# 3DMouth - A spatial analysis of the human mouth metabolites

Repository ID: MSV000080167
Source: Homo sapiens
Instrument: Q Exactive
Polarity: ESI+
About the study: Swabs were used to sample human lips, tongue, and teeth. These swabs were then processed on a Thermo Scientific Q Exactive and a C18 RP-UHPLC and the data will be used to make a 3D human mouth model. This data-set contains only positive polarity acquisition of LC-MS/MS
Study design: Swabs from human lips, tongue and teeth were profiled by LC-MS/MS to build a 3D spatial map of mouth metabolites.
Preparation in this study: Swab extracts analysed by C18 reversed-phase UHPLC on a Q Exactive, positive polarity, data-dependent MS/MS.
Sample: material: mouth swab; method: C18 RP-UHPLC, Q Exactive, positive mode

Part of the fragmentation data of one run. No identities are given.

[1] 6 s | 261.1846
91.0587 6
149.0257 23
155.0723 20
173.0824 4
205.1257 5
239.0984 19
242.9550 4
261.1849 100

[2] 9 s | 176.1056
82.0532 29
88.0222 17
93.0456 7
94.0541 12
95.0619 13
108.0698 14
134.0731 41
135.0792 100
161.0845 9
176.1057 64

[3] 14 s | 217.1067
83.0498 8
111.0444 30
129.0548 13
155.0703 55
173.0811 48
193.9473 8
194.9436 100
195.9464 13
212.9545 12
217.1062 64

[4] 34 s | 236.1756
88.0763 84
149.0711 39
183.9120 14
201.9228 19
203.9383 14
207.1366 100
208.1434 14
213.9225 68
231.9330 11
236.1756 62

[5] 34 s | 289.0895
84.9610 6
114.0923 4
124.0770 5
158.1192 5
192.9133 5
238.9182 5
248.9040 7
267.8850 9
285.8979 5
289.0896 100

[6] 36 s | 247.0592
84.9611 13
100.0770 10
114.0929 6
124.0871 40
215.0921 5
219.1033 12
224.9312 33
230.0971 13
232.0755 11
247.0594 100

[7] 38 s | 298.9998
113.0618 5
149.0724 8
238.0273 50
263.0224 100
264.0091 18
281.0332 34
281.9777 29
295.0164 26
296.0205 5
298.9990 97

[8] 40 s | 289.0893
84.9611 4
114.0924 2
124.0774 3
151.8555 3
187.0604 2
192.9123 3
237.9105 4
267.8867 9
268.0144 2
289.0894 100

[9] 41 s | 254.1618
89.0612 16
107.0719 15
149.0710 100
150.0763 7
192.0766 91
193.0820 13
193.1001 37
209.1066 59
210.1090 9
213.9261 19

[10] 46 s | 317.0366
216.1263 11
246.0386 16
249.0386 17
264.0503 21
271.0305 44
272.0367 6
289.0412 100
290.0451 24
299.0307 16
317.0367 27

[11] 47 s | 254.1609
84.9610 4
89.0610 4
149.0711 17
192.0767 100
193.0827 13
193.0999 7
209.1033 66
210.1095 9
213.9263 9
232.9308 3

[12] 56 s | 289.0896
76.0176 3
84.9609 6
192.1030 3
210.9246 3
237.9124 7
248.9038 4
256.9436 3
267.8871 18
274.0438 3
289.0898 100

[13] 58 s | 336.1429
119.9578 3
139.9917 3
149.8087 4
207.2598 3
210.8671 3
214.0605 6
294.9951 3
336.1429 100

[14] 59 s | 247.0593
84.9611 46
124.0871 82
192.9134 29
210.9240 28
224.9055 12
224.9273 100
232.0717 56
237.8907 8
237.9128 42
242.9107 10

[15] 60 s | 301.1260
84.9609 7
102.0926 16
178.1983 4
214.0586 100
215.0639 8

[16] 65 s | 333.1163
78.0368 3
89.8858 3
104.0538 3
119.0001 3
119.0750 3
140.0701 15
184.9313 3
285.1677 3
314.2415 3
333.1153 100

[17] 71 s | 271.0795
84.9603 19
123.0838 6
123.0933 41
156.1748 100
157.1801 11
192.9125 7
210.9240 12
228.1146 9
248.9044 12
266.9147 5

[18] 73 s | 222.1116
119.0507 33
149.0710 70
155.9747 69
156.9848 26
165.0549 43
177.9563 48
178.1252 41
192.0796 65
200.9723 64
206.0957 100

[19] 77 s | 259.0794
84.9610 6
100.0767 3
155.0718 6
217.0301 3
237.9128 15
244.0733 7
253.8819 3
259.0787 100

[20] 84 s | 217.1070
101.0614 8
111.0443 22
129.0550 11
155.0702 53
173.0810 48
193.9507 8
194.9435 100
195.9462 14
212.9534 12
217.1059 60

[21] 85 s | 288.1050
84.9608 19
123.0929 9
141.1039 22
208.8846 8
226.8949 13
237.9117 10
264.8763 6
265.9075 6
266.9133 7
288.1057 100

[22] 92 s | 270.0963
84.9602 15
123.0933 10
156.1747 46
192.9132 8
210.9243 9
220.9089 4
248.9045 10
265.1256 5
266.9142 4
270.0961 100

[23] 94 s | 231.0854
84.9602 11
174.1304 2
176.9403 2
192.9133 5
204.9349 2
208.9591 8
210.9240 6
212.9544 2
214.0622 8
231.0889 100

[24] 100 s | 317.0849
81.0713 8
84.0819 3
102.0917 100
103.0963 10
123.0936 7
123.1169 22
124.1215 5
215.0563 9
245.0633 18
317.0848 93

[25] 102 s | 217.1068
83.0497 15
101.0600 8
111.0443 39
129.0548 18
155.0702 100
156.0736 13
173.0811 44
191.0813 12
194.9435 77
217.1096 93

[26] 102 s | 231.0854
84.9603 15
102.9718 6
120.9823 2
174.1300 2
192.9104 12
208.9594 11
210.9250 8
214.0621 8
216.0789 4
231.0890 100

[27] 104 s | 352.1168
95.1128 4
119.9713 4
160.9639 4
230.1433 6
352.1163 100

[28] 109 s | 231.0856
84.9612 15
149.0721 3
171.0675 9
192.9133 11
204.9364 4
208.9590 11
210.9244 8
214.0611 3
216.0783 3
231.0889 100

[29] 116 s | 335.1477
84.9609 21
213.0656 20
214.0613 24
222.0559 83
240.0692 70
247.0527 21
250.0541 66
265.0606 87
290.0617 56
308.0676 100

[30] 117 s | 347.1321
131.8322 1
155.8059 1
187.0596 1
245.1043 1
251.7726 1
279.0862 1
303.1095 3
311.0225 1
347.1312 100

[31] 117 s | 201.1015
106.0668 8
116.9650 7
128.9526 7
134.9754 7
149.0710 29
149.1092 8
162.0665 12
175.0866 13
179.0000 20
201.1054 100

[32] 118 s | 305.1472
81.0710 29
84.9608 89
88.0770 28
89.0607 29
145.0750 100
189.0652 43
201.1651 57
253.8837 57
273.1355 43
301.0949 30

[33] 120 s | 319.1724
303.1002 1
319.1725 100

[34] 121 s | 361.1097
84.9611 2
86.0975 1
140.0697 4
187.0599 1
259.0833 5
270.0448 1
276.0319 1
289.0893 7
294.0428 1
361.1096 100

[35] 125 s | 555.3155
145.0737 15
189.0635 6
289.1521 100
290.1552 19

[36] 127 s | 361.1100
86.0970 34
146.1193 1
163.0301 10
181.0408 2
273.0644 24
289.0893 9
290.0964 1
291.0802 8
317.0968 4
361.1100 100

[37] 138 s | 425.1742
189.0447 6
207.0571 13
233.0731 12
251.0834 11
277.0995 8
291.1115 6
335.1387 14
379.1636 100
380.1669 24
425.1794 72

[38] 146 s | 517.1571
229.0383 3
273.0642 3
301.0593 100
302.0626 15
319.0698 35
320.0731 5

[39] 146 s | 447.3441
103.0766 4
149.0727 5
151.0874 5
167.1204 4
193.0990 4
229.0401 3
301.0591 100
302.0683 11
319.0697 36
337.9303 4

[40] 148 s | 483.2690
83.0861 21
121.0762 2
149.0710 12
167.0815 100
168.0850 10
193.0970 3
249.1595 12
250.1626 2

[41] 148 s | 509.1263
273.0691 4
291.0361 5
292.0395 5
293.0271 34
309.0407 14
310.0440 14
311.0046 5
311.0381 100
312.0420 10
313.0416 5

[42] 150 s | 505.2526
145.0737 3
182.1904 3
239.0888 100
240.0922 13
289.1520 25
290.1555 5
291.0302 3
309.0409 8

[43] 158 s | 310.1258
89.0612 2
100.0772 2
103.0767 2
133.0873 2
149.0728 2
211.1074 4
265.1659 16
266.1696 3
288.9318 2
310.1259 100

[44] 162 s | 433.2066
103.0758 48
111.0444 12
147.0471 8
147.1015 13
155.0702 87
156.0735 9
173.0809 19
217.1069 14
389.1805 8
433.2051 100

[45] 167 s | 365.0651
84.9602 7
119.0018 16
137.0122 6
145.0170 8
163.0277 94
181.0383 28
191.0226 100
192.0260 7
209.0331 18
365.0654 38

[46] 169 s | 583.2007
303.0948 100
304.0980 17

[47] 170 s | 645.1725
119.0018 7
145.0170 8
163.0277 69
181.0383 18
191.0226 100
192.0259 6
209.0332 19
365.0654 100
366.0686 20
383.0758 19

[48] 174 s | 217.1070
83.0497 15
89.0602 13
101.0601 15
111.0444 64
129.0547 24
155.0702 100
156.0737 11
173.0809 97
199.0964 10
217.1069 80

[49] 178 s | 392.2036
89.0604 9
133.0876 5
149.0234 100
150.0268 16
167.0361 11
173.0832 4
222.0587 6
250.0498 10
319.1165 59
320.1192 13

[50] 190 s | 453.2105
239.0891 4
289.0365 3
293.1369 18
294.1400 4
319.1161 4
331.1263 11
332.1306 3
337.1268 30
338.1295 7
453.2111 100

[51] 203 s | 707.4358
87.0453 4
89.0602 13
103.0757 100
104.0803 6
117.0926 6
133.0861 8
147.1016 28

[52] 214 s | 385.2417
89.0602 73
103.0758 100
104.0804 7
133.0860 42
147.1016 21
149.0729 8
177.1142 7
191.0622 7
192.0605 10
219.0801 7

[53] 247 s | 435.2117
111.0443 19
155.0702 100
156.0735 65
157.0752 14
173.0808 22
174.0841 14
217.1068 13
218.1102 12
390.1836 11
435.2119 26

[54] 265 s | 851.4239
155.0723 1
851.4240 100

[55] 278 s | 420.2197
111.0444 57
155.0702 100
156.0737 66
157.0753 46
173.0808 74
174.0842 53
175.0857 49
217.1069 36
218.1103 37
219.1120 38

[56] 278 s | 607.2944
89.0603 13
103.0758 11
111.0445 20
113.0600 91
155.0702 100
156.0759 10
173.0808 34
217.1069 41
329.1596 11
433.2066 27

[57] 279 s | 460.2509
89.0602 28
111.0456 35
129.0547 23
133.0860 12
155.0701 100
173.0808 84
217.1069 37
261.1332 16
345.1546 12
417.2116 52

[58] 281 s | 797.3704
111.0444 19
155.0702 100
156.0735 12
173.0809 29
193.0972 16
217.1069 23
231.1125 10
259.1075 41
303.1339 11
797.3689 20

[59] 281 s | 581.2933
155.0703 12
293.1367 22
337.1268 42
338.1298 9
381.1165 23
382.1192 5
437.2160 11
481.2056 33
482.2085 10
581.2937 100

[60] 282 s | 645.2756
107.0719 24
111.0443 31
149.0710 77
155.0702 100
173.0808 40
193.0972 55
217.1069 82
219.0763 99
259.1076 42
365.1706 50

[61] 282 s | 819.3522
101.0611 1
111.0457 2
155.0702 23
173.0809 8
217.1070 6
219.0798 2
389.1870 2
433.2144 2
775.3732 1
819.3514 100

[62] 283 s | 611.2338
89.0602 6
111.0456 4
155.0701 15
173.0808 13
217.1070 5
425.1790 6
451.1582 4
567.2424 12
568.2451 5
611.2318 100

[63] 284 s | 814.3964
111.0443 23
155.0724 100
173.0808 36
193.1001 14
217.1071 32
259.1075 34
303.1342 13
433.2067 11
797.3696 32
798.3728 18

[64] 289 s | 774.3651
111.0457 17
155.0702 100
173.0809 35
217.1070 57
219.0763 68
261.1330 20
281.1129 21
433.2068 54
434.2101 12
713.3117 26

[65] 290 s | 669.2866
111.0443 18
155.0702 100
173.0809 38
217.1070 45
219.0763 67
261.1331 15
281.1130 10
389.1805 20
433.2068 10
669.2875 12

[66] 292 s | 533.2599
83.0505 14
89.0612 22
101.0724 14
103.0757 22
111.0443 33
127.0755 91
155.0702 100
173.0809 86
217.1069 61
433.2075 13

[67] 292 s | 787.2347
155.0703 29
163.0300 14
173.0810 10
217.1105 13
251.0800 100
273.0640 31
361.1169 88
362.1203 16
471.1532 23
787.2323 22

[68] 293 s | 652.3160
111.0443 19
155.0701 100
156.0735 47
157.0750 20
173.0807 23
174.0840 11
217.1068 23
218.1102 15
219.1120 10
652.3145 10

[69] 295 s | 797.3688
111.0443 20
155.0702 100
173.0808 27
193.0971 14
217.1069 25
231.1125 14
259.1075 47
303.1336 12
433.2065 8
797.3694 13

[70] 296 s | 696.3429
83.0496 6
111.0443 14
155.0701 100
156.0735 16
173.0807 27
217.1068 34
218.1102 5
605.2794 6
649.3058 51
650.3093 22

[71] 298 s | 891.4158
155.0703 1
891.4188 100

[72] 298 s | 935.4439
155.0722 1
935.4449 100

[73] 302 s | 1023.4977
155.0724 1
1023.4973 100

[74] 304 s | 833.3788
83.0497 9
111.0443 41
129.0547 19
155.0702 100
173.0808 39
217.1068 36
229.1068 15
389.1801 10
433.2063 12
833.3770 66

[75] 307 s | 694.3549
111.0444 17
129.0549 8
155.0702 100
156.0736 15
173.0809 31
199.0964 6
217.1069 32
261.1331 6
433.2068 11
649.3062 23

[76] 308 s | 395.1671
111.0456 7
123.0933 8
149.0710 24
155.0702 19
173.0809 8
193.0970 6
217.1106 3
219.0763 6
323.1139 3
395.1675 100

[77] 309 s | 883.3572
111.0444 2
155.0702 12
173.0808 5
217.1069 5
219.0764 4
261.1348 1
433.2055 2
709.3154 2
735.2960 2
883.3574 100

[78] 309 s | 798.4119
111.0457 14
155.0702 100
156.0736 10
173.0808 33
217.1069 30
261.1331 13
389.1798 7
433.2063 15
649.3068 10
693.3324 16

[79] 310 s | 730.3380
111.0444 24
155.0703 100
173.0810 41
217.1070 53
219.0763 44
261.1336 14
281.1134 16
433.2065 33
713.3112 17
730.3279 16

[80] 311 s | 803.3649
103.0771 1
110.0728 1
111.0457 1
155.0704 6
173.0812 2
217.1105 2
399.1692 1
543.2529 1
759.3448 2
803.3663 100

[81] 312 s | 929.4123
111.0443 18
155.0702 100
156.0735 9
173.0808 30
217.1069 40
219.0762 42
261.1331 8
389.1802 8
433.2065 18
649.3058 8

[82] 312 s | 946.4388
111.0443 16
155.0702 100
156.0735 9
173.0808 31
217.1069 43
219.0762 45
261.1329 9
433.2065 21
649.3062 10
929.4111 8

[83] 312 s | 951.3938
155.0723 1
473.2083 1
759.3590 1
777.3671 1
907.4007 1
908.4263 1
951.3937 100

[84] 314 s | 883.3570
111.0456 3
155.0702 17
173.0808 7
217.1068 7
219.0763 6
389.1805 2
433.2070 3
709.3129 2
735.2911 2
883.3573 100

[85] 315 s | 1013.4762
87.0454 11
111.0457 14
155.0702 100
173.0809 23
193.0974 11
217.1069 23
251.0797 9
259.1077 22
303.1413 8
361.1162 8

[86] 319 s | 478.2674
100.0523 14
101.0601 82
111.0444 21
127.0755 69
155.0724 100
173.0809 35
208.1023 14
217.1073 41
255.1272 13
433.2063 18

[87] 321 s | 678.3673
111.0444 27
129.0547 13
155.0702 100
156.0759 8
173.0809 67
217.1069 38
227.1273 8
389.1802 10
633.3112 62
678.3682 10

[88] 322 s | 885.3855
111.0443 16
155.0702 100
156.0735 8
173.0808 34
217.1069 36
219.0762 43
261.1331 10
389.1803 12
433.2065 12
605.2806 7

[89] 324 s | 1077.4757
111.0443 21
149.0710 31
155.0702 100
173.0809 30
193.0971 28
217.1070 35
219.0763 36
259.1075 33
365.1703 23
433.2063 14

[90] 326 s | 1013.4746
111.0443 20
155.0702 100
173.0808 27
193.0971 12
217.1070 22
231.1126 10
259.1075 32
303.1338 9
361.1168 7
433.2064 8

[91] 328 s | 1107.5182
155.0701 3
217.1097 1
1107.5186 100

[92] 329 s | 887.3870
155.0721 1
887.3876 100

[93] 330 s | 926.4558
83.0497 5
111.0443 14
155.0701 100
156.0734 9
173.0807 25
217.1068 25
389.1801 6
433.2063 8
865.4048 18
866.4086 10

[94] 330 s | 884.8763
111.0443 16
155.0701 100
156.0735 31
173.0807 19
217.1068 17
251.0798 10
452.1798 49
452.6815 29
453.1826 10
867.4108 20

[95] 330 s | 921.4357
111.0443 14
155.0702 100
156.0735 9
173.0808 26
217.1069 29
389.1806 9
433.2066 11
821.3787 9
865.4058 19
866.4083 10

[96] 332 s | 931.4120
111.0456 2
111.0933 1
112.0883 1
130.1355 1
155.0702 12
156.0735 2
173.0809 3
217.1105 3
219.0796 1
931.4137 100

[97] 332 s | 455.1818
83.0497 5
111.0443 13
129.0548 4
155.0702 45
156.0734 4
173.0807 16
208.1016 11
217.1068 12
316.1511 4
455.1883 100

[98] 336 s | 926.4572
111.0443 17
155.0702 100
156.0734 6
173.0808 29
217.1069 31
261.1331 8
389.1803 8
433.2067 16
649.3053 6
865.4055 7

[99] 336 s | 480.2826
85.0663 9
101.0601 87
111.0456 19
129.0911 100
155.0703 80
173.0834 23
217.1069 70
317.1596 13
345.1906 9
433.2083 12

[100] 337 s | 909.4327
83.0497 7
111.0444 18
155.0702 100
156.0737 9
173.0809 26
199.0965 6
217.1070 23
261.1328 6
389.1806 7
433.2068 12
